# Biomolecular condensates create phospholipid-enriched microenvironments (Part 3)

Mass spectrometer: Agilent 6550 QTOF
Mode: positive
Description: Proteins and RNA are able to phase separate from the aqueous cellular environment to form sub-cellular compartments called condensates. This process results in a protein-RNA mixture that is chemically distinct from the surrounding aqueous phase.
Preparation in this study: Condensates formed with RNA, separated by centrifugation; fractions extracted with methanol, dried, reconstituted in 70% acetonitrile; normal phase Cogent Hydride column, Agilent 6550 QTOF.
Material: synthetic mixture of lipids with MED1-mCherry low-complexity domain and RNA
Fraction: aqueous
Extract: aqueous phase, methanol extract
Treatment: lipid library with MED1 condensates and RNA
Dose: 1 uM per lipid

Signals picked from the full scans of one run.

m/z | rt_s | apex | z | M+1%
149.059 | 36 | 2.6e4 | - | -
299.257 | 36 | 2.3e4 | - | -
239.163 | 37 | 3.0e4 | - | -
952.172 | 37 | 2.8e4 | - | -
641.108 | 39 | 2.9e4 | - | -
236.165 | 40 | 3.2e4 | - | -
253.264 | 41 | 3.0e4 | - | -
257.176 | 41 | 2.5e4 | - | -
285.207 | 41 | 2.5e4 | - | -
196.170 | 43 | 2.9e4 | - | -
280.191 | 43 | 2.6e4 | - | -
224.165 | 47 | 3.0e4 | - | -
354.286 | 52 | 2.6e4 | - | -
706.453 | 57 | 2.5e4 | - | -
934.640 | 59 | 3.3e4 | 1 | 58
453.370 | 59 | 2.2e4 | - | -
249.185 | 60 | 3.0e4 | - | -
346.259 | 60 | 1.9e4 | - | -
369.301 | 60 | 1.8e4 | - | -
424.364 | 61 | 3.4e4 | - | -
775.593 | 61 | 1.9e4 | - | -
904.381 | 61 | 1.8e4 | - | -
496.422 | 62 | 2.4e4 | - | -
355.285 | 62 | 2.4e4 | - | -
308.188 | 62 | 2.1e4 | - | -
267.229 | 62 | 2.0e4 | - | -
253.179 | 62 | 2.0e4 | - | -
553.274 | 62 | 1.8e4 | - | -
316.251 | 62 | 1.7e4 | - | -
353.305 | 63 | 2.3e4 | - | -
355.320 | 63 | 2.2e4 | - | -
349.346 | 63 | 2.1e4 | - | -
358.297 | 63 | 1.7e4 | - | -
299.222 | 64 | 3.2e4 | - | -
325.273 | 64 | 3.1e4 | - | -
341.270 | 64 | 2.5e4 | - | -
341.305 | 64 | 2.5e4 | - | -
284.295 | 64 | 1.9e4 | - | -
215.128 | 64 | 1.9e4 | - | -
482.406 | 64 | 1.8e4 | - | -
267.123 | 64 | 1.8e4 | - | -
258.208 | 64 | 1.7e4 | - | -
271.191 | 65 | 3.8e4 | - | -
297.279 | 65 | 3.7e4 | - | -
213.149 | 65 | 3.5e4 | - | -
285.207 | 65 | 3.4e4 | - | -
283.263 | 65 | 3.4e4 | - | -
239.159 | 65 | 3.4e4 | - | -
313.237 | 65 | 3.3e4 | - | -
257.176 | 65 | 3.3e4 | - | -
285.242 | 65 | 3.3e4 | - | -
149.059 | 65 | 3.2e4 | - | -
195.138 | 65 | 3.2e4 | - | -
267.196 | 65 | 3.0e4 | - | -
243.159 | 65 | 3.0e4 | - | -
317.056 | 65 | 2.8e4 | - | -
327.289 | 65 | 2.8e4 | - | -
372.239 | 65 | 2.8e4 | - | -
236.128 | 65 | 2.8e4 | - | -
171.138 | 65 | 2.7e4 | - | -
271.226 | 65 | 2.7e4 | - | -
327.254 | 65 | 2.6e4 | - | -
246.171 | 65 | 2.5e4 | - | -
540.447 | 65 | 2.5e4 | - | -
229.144 | 65 | 2.4e4 | - | -
257.211 | 65 | 2.4e4 | - | -
309.171 | 65 | 2.4e4 | - | -
339.289 | 65 | 2.2e4 | - | -
330.265 | 65 | 2.2e4 | - | -
244.191 | 65 | 2.2e4 | - | -
199.134 | 65 | 2.1e4 | - | -
372.315 | 65 | 2.1e4 | - | -
253.216 | 65 | 2.1e4 | - | -
301.240 | 65 | 2.1e4 | - | -
342.302 | 65 | 2.1e4 | - | -
167.107 | 65 | 2.0e4 | - | -
328.286 | 65 | 2.0e4 | - | -
183.102 | 65 | 1.9e4 | - | -
289.250 | 65 | 1.8e4 | - | -
272.223 | 65 | 1.8e4 | - | -
343.288 | 65 | 1.8e4 | - | -
329.271 | 65 | 1.8e4 | - | -
363.362 | 65 | 1.8e4 | - | -
328.212 | 65 | 1.8e4 | - | -
369.336 | 65 | 1.8e4 | - | -
123.080 | 65 | 1.7e4 | - | -
256.263 | 65 | 1.7e4 | - | -
281.210 | 65 | 1.7e4 | - | -
265.216 | 65 | 1.7e4 | - | -
265.181 | 65 | 1.7e4 | - | -
356.318 | 65 | 1.7e4 | - | -
287.187 | 65 | 1.6e4 | - | -
317.082 | 65 | 1.6e4 | - | -
302.233 | 65 | 1.5e4 | - | -
299.258 | 66 | 3.0e4 | - | -
323.185 | 66 | 2.7e4 | - | -
314.271 | 66 | 2.4e4 | - | -
300.255 | 66 | 2.3e4 | - | -
181.122 | 66 | 2.3e4 | - | -
163.075 | 66 | 2.2e4 | - | -
